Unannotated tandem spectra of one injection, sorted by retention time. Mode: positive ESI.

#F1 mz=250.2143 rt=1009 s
      m/z Intensity
  232.201       100
  231.261         9
  214.113        14
  208.144         7
  193.099         8
  190.141        20
  171.200        15
  168.027        10
  166.187        19
  153.099        10

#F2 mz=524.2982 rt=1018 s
      m/z Intensity
  507.113         5
  506.343       100
  505.519         6
  481.283         4
  463.196         6
  419.310         5
  339.264        22
  186.021        11
  185.000        13
  184.004        34

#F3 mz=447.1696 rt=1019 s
      m/z Intensity
  429.329        12
  391.083       100
  335.127        13
  307.158         5
  289.096         7
  279.090         6
  259.029         4

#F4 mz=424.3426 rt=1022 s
      m/z Intensity
  414.811         3
  407.296        78
  406.276       100
  389.199         5
  388.191         4
  382.415         4
  364.190         7
  347.337         4
  270.251        22
  252.193         5

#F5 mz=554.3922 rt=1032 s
      m/z Intensity
  537.399       100
  536.254         6
  524.180         4
  498.238         4
  496.341        13
  495.210         3
  413.240         3
  283.895         3

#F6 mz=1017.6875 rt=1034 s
      m/z Intensity
  522.355         6
  496.339        24
  478.329         5
  184.073       100
  104.107        20

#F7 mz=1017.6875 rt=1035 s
      m/z Intensity
  958.735         3
  679.422         9
  625.481        41
  536.387         6
  522.381       100
  510.387         8
  504.360        11
  496.354        89
  478.370        17

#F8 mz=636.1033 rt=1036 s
      m/z Intensity
  619.283        37
  618.641       100
  617.357        61
  613.349        35
  610.297        44
  591.933        85
  553.736        35
  537.341        41
  533.868        40
  242.042        33

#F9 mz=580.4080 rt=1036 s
      m/z Intensity
  550.159         8
  464.282         8
  324.015        11
  323.015        12
  270.002         7
  184.073        18
  118.013        19
  117.010        88
  105.110         9
  104.107       100

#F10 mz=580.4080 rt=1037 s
      m/z Intensity
  562.234        78
  550.156       100
  549.100         6
  524.230        10
  522.380        43
  520.371         9
  490.246         8
  434.195        10
  324.052        22
  322.995        15

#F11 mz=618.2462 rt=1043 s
      m/z Intensity
  601.417        12
  600.377        88
  588.291        25
  573.047        15
  497.455        10
  478.412       100
  346.009        47
  344.227        19
  305.892        52
  225.896        71

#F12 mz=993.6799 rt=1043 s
      m/z Intensity
  498.344        32
  497.342        49
  496.339        35
  480.333         5
  479.331         8
  478.329         7
  185.077        20
  184.073       100
  105.110        11
  104.107        68

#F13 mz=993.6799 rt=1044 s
      m/z Intensity
  601.449        14
  600.454        50
  599.449        25
  511.361         7
  510.369         6
  498.332        28
  497.341       100
  496.357        88
  479.371        15
  478.348        15

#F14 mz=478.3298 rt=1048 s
      m/z Intensity
  460.344        14
  420.267        68
  419.243       100
  337.328         8

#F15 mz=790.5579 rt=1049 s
      m/z Intensity
  773.506       100
  772.479        15
  755.598         7
  746.655         6
  731.461        23
  729.326         7
  687.059         7
  605.599        45
  591.398        18
  562.283         8

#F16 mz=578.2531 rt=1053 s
      m/z Intensity
  561.351         5
  560.221       100
  519.301         6
  518.385        11
  488.153        10
  324.013         4
  321.982        58
  267.899         4

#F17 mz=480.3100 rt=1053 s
      m/z Intensity
  421.261        43
  420.259       100
  419.255        14
  184.073        15
  182.029         5
  181.026        15
  164.019        10
  163.015        38
  125.000        26
  104.107        12

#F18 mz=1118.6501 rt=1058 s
      m/z Intensity
 1100.750        11
 1082.667        74
 1060.224        16
 1029.266        11
 1015.573        11
  938.582       100
  760.437        15
  713.793        10
  518.432        20
  496.378        19

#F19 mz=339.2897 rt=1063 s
      m/z Intensity
  321.333         9
  265.241       100
  247.205        62
  177.106        14
  163.133        11
  149.138        14
  135.114        21
  121.110        15
  109.105        15
   95.074        13

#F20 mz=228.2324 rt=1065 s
      m/z Intensity
  224.084        70
  192.073        53
  182.197        70
  155.149        34
  150.199       100
  124.836        99

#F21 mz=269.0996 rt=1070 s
      m/z Intensity
  269.098       100
  252.240         5
  251.150        32
  241.170         3
  237.234        20
  233.259        11
  223.231         4
  213.148         3
  209.255         2
  139.030         2

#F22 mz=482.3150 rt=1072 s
      m/z Intensity
  465.323        13
  464.237        26
  341.239       100
  340.224        21
  339.233        29
  253.191         3

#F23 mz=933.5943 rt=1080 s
      m/z Intensity
  933.586        72
  916.723        16
  915.484        26
  903.007        10
  889.565         9
  480.385       100
  454.382        48
  436.214        11
  339.249        30
  313.222         9

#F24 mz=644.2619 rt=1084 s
      m/z Intensity
  644.260        46
  627.433         5
  626.345       100
  621.835         4
  608.489         9
  585.300         4
  523.358         4
  504.423        15
  405.273         5
  306.056         4

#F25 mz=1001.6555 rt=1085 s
      m/z Intensity
  983.701        73
  983.004        43
  940.717        76
  914.709        52
  896.444        46
  853.630        45
  751.576        38
  548.368        65
  522.453       100
  476.374        33

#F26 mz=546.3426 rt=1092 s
      m/z Intensity
  528.466        15
  487.309       100
  486.289        21
  184.061         5

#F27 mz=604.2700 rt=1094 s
      m/z Intensity
  488.299        12
  472.165         8
  365.177         5
  347.167         5
  306.020         5
  294.019         7
  268.003        12
  266.063         6
  221.005         5
  104.107       100

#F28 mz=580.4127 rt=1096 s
      m/z Intensity
  580.405        12
  524.242         9
  522.354        13
  521.265         7
  316.025         6
  283.995         9
  273.180        10
  217.108         8
  184.073        48
  104.107       100

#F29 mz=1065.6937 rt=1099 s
      m/z Intensity
  544.336        36
  485.263       100
  146.981         7
  104.107        69

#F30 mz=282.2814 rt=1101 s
      m/z Intensity
  278.162        15
  264.185        98
  254.273        15
  252.251       100
  197.194        26

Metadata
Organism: Homo sapiens
Instrument: LTQ Orbitrap Velos
Preparation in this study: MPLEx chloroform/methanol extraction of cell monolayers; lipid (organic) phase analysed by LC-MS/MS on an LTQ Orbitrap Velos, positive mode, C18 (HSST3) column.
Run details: strain: Calu-3; time: 36 h; method: lipidomics LC-MS/MS, positive mode, C18 column, LTQ Orbitrap Velos; treatment: mock infection; material: cultured lung cells, lipid extract; extract: MPLEx chloroform/methanol, organic phase (lipids)
Title: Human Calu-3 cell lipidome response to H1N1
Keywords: omics, lipidomics, H7N9
